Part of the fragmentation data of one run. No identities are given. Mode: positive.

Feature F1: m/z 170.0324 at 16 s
94.0644, 4%
95.0630, 9%
96.0683, 5%
105.0458, 4%
106.0613, 5%
110.0712, 7%
123.0647, 4%
124.0783, 10%
134.0601, 100%
135.0633, 14%
137.0495, 4%
152.0753, 24%
153.0757, 4%

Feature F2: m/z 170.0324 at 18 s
83.0587, 3%
105.0442, 4%
106.0651, 8%
109.0775, 6%
110.0749, 8%
122.0613, 3%
123.0678, 5%
124.0790, 9%
134.0596, 100%
135.0613, 13%
152.0694, 23%
153.0758, 3%

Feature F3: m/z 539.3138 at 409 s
86.0965, 5%
104.1071, 52%
105.1105, 3%
146.9813, 19%
184.0733, 19%
240.1025, 4%
319.1957, 2%
337.2054, 8%
337.2735, 20%
338.2746, 3%
371.1787, 3%
439.2222, 2%
473.1980, 12%
474.2052, 2%
483.2487, 100%
484.2517, 18%
502.2584, 5%
502.3302, 16%
503.3329, 4%
509.7770, 6%
510.2764, 3%
539.3120, 12%

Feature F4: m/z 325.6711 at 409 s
104.1070, 27%
112.9918, 19%
124.9979, 8%
131.0019, 26%
139.0324, 10%
149.0145, 17%
158.0390, 11%
162.9481, 10%
180.9558, 16%
184.0735, 100%
185.0781, 9%
198.9677, 15%
210.9669, 9%
228.9769, 18%
240.0303, 10%
240.1031, 22%
246.9866, 8%
254.9956, 7%
280.1496, 13%
314.0672, 7%
319.1946, 17%
320.1974, 7%

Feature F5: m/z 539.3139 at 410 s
86.0969, 5%
104.1072, 42%
119.0869, 2%
125.0003, 7%
146.9812, 14%
184.0306, 3%
184.0737, 100%
240.1004, 3%
337.2736, 10%
361.2738, 3%
473.2055, 3%
483.1846, 3%
483.2476, 55%
484.2519, 10%
502.3293, 3%
526.3304, 4%
537.4033, 4%

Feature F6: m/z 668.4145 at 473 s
109.0650, 3%
137.0591, 24%
138.0641, 3%
180.1004, 3%
184.0739, 11%
193.0846, 3%
211.0975, 2%
216.1211, 2%
267.2748, 3%
337.1063, 2%
341.3089, 8%
342.3070, 3%
395.3187, 4%
477.3581, 100%
478.3608, 33%
479.3667, 5%
618.3730, 2%
622.0287, 31%
623.0378, 4%

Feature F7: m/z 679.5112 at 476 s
184.0722, 28%
341.3008, 5%
351.1984, 4%
351.2510, 100%
352.2563, 24%
497.3836, 7%

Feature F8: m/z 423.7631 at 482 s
85.0287, 100%
109.1035, 6%
131.0036, 4%
144.1011, 17%
149.0124, 7%
184.0777, 5%
267.2701, 5%
269.1084, 5%
287.1110, 4%
351.1861, 7%
369.1858, 6%
369.2997, 22%
387.2036, 6%

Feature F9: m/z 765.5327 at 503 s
184.0742, 19%
351.2533, 3%
765.5329, 100%

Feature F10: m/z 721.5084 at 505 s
184.0733, 7%
721.5059, 100%

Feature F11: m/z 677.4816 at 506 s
184.0733, 15%
185.0783, 1%
677.4810, 100%

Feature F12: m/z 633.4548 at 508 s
184.0729, 14%
244.1559, 3%
353.2697, 3%
493.3923, 3%
633.4561, 100%

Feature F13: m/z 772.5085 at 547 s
95.0870, 3%
119.0841, 3%
121.0998, 4%
135.1151, 4%
180.1376, 3%
184.0736, 100%
185.0754, 3%
261.2205, 3%
337.2733, 5%
531.4028, 6%
533.4167, 3%
597.4841, 28%
598.4888, 11%
613.4827, 6%
614.4792, 3%
615.4954, 3%
616.4948, 3%
629.4745, 3%
633.5142, 6%
738.5001, 3%
770.4962, 3%
770.5367, 3%

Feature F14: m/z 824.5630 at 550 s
184.0736, 80%
185.0753, 4%
423.3454, 100%
424.3484, 22%
425.3508, 6%
495.4029, 2%
617.5124, 2%
650.4396, 5%
651.4413, 3%
651.5164, 3%
652.5246, 1%
658.4432, 2%
696.4475, 1%
697.4485, 1%
769.4678, 1%
822.5517, 3%

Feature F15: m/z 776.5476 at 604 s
125.0002, 2%
180.1383, 3%
184.0734, 100%
185.0764, 8%
224.1042, 6%
261.2209, 2%
278.1159, 2%
317.2468, 3%
341.3062, 5%
352.1505, 3%
495.4066, 4%
535.4382, 2%
601.5194, 33%
602.5230, 13%
603.5269, 2%
617.5136, 5%
618.4149, 2%
618.5184, 2%
740.5574, 2%
742.5641, 2%
773.5522, 3%
774.5605, 2%

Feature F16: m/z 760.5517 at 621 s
135.1176, 5%
180.1405, 8%
184.0741, 100%
185.0762, 8%
277.2171, 9%
294.3135, 5%
307.3009, 15%
334.1439, 10%
335.2589, 62%
336.2625, 14%
351.2547, 8%
392.2935, 13%
585.5182, 9%
586.5274, 4%
601.5148, 10%
602.5251, 5%
617.5107, 17%
618.5138, 5%
619.5140, 4%
623.4941, 4%
742.5649, 4%
756.9997, 5%

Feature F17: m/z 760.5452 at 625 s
151.1125, 4%
180.1383, 3%
184.0736, 100%
277.2177, 12%
278.2204, 3%
334.1448, 6%
335.2572, 19%
336.2616, 5%
337.2721, 5%
351.2523, 6%
392.2947, 8%
585.5166, 3%
601.5069, 4%
617.5131, 40%
618.5159, 18%
620.5219, 3%
621.4729, 3%
623.5144, 4%
742.5811, 3%
757.4894, 4%
757.5568, 5%
758.5480, 4%

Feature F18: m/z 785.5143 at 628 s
125.0025, 2%
184.0737, 100%
185.0778, 5%
224.1028, 3%
361.2686, 2%
591.3704, 2%
623.5063, 2%
624.5021, 2%
625.5117, 3%
641.5150, 2%
700.4965, 2%
768.5777, 2%
782.5668, 3%
783.5342, 2%
785.5133, 27%

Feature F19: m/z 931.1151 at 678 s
200.1229, 6%
229.1386, 3%
475.2882, 4%
533.3267, 4%
577.5257, 10%
578.5269, 8%
591.3729, 4%
603.5388, 9%
605.5549, 3%
649.4073, 4%
707.4620, 4%
765.4911, 3%
823.5464, 3%
881.5803, 4%
928.1417, 4%
929.1320, 3%
931.1187, 100%

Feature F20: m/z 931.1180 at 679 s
533.3348, 6%
577.5212, 11%
603.5331, 11%
604.5302, 6%
707.4373, 4%
765.4966, 9%
928.1227, 4%
929.1479, 5%
931.1229, 100%

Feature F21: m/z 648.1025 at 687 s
409.2661, 6%
648.1026, 100%

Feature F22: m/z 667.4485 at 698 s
284.2681, 5%
447.2962, 7%
568.3817, 7%
651.4529, 6%
667.4431, 100%

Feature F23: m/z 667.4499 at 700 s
186.1275, 9%
417.2550, 5%
467.3117, 8%
475.2973, 5%
667.4429, 100%

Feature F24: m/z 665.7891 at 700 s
133.0855, 51%
475.2872, 100%
481.3069, 38%
533.3345, 51%
651.7656, 38%
652.1136, 38%
652.4333, 42%

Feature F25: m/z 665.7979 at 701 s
200.1228, 90%
423.2712, 87%
651.4329, 68%
651.7611, 100%

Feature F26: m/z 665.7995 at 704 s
394.2449, 74%
438.2902, 78%
447.2973, 98%
475.2885, 61%
481.3128, 70%
495.2647, 100%
651.4500, 87%
651.7795, 58%
663.4346, 72%

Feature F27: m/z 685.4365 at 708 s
665.4617, 1%
685.4371, 100%

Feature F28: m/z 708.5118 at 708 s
439.2047, 11%
440.2043, 3%
495.2678, 56%
496.2700, 19%
497.2772, 3%
551.1847, 1%
551.3285, 83%
552.3323, 38%
553.3373, 6%
607.3906, 100%
608.3956, 47%
609.3993, 9%
610.4112, 1%
663.3178, 2%
663.4543, 92%
664.4589, 51%
665.4620, 10%
666.4686, 2%
708.5149, 10%

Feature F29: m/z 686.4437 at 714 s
423.2682, 5%
452.2934, 4%
475.2856, 6%
533.3433, 6%
670.7800, 10%
671.1177, 6%
683.4343, 8%
684.4574, 4%
686.4510, 100%

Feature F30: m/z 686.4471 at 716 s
438.2892, 5%
452.7871, 4%
597.3933, 4%
615.4909, 7%
670.7817, 6%
671.4454, 6%
683.4332, 6%
686.4484, 100%

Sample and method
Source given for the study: food metagenome
Acquired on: maXis
Run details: extract: ethanol-water; material: food; method: C18 reverse phase, positive ESI, maXis Impact HD
Study: GFOP - Food - Plate1-26;28
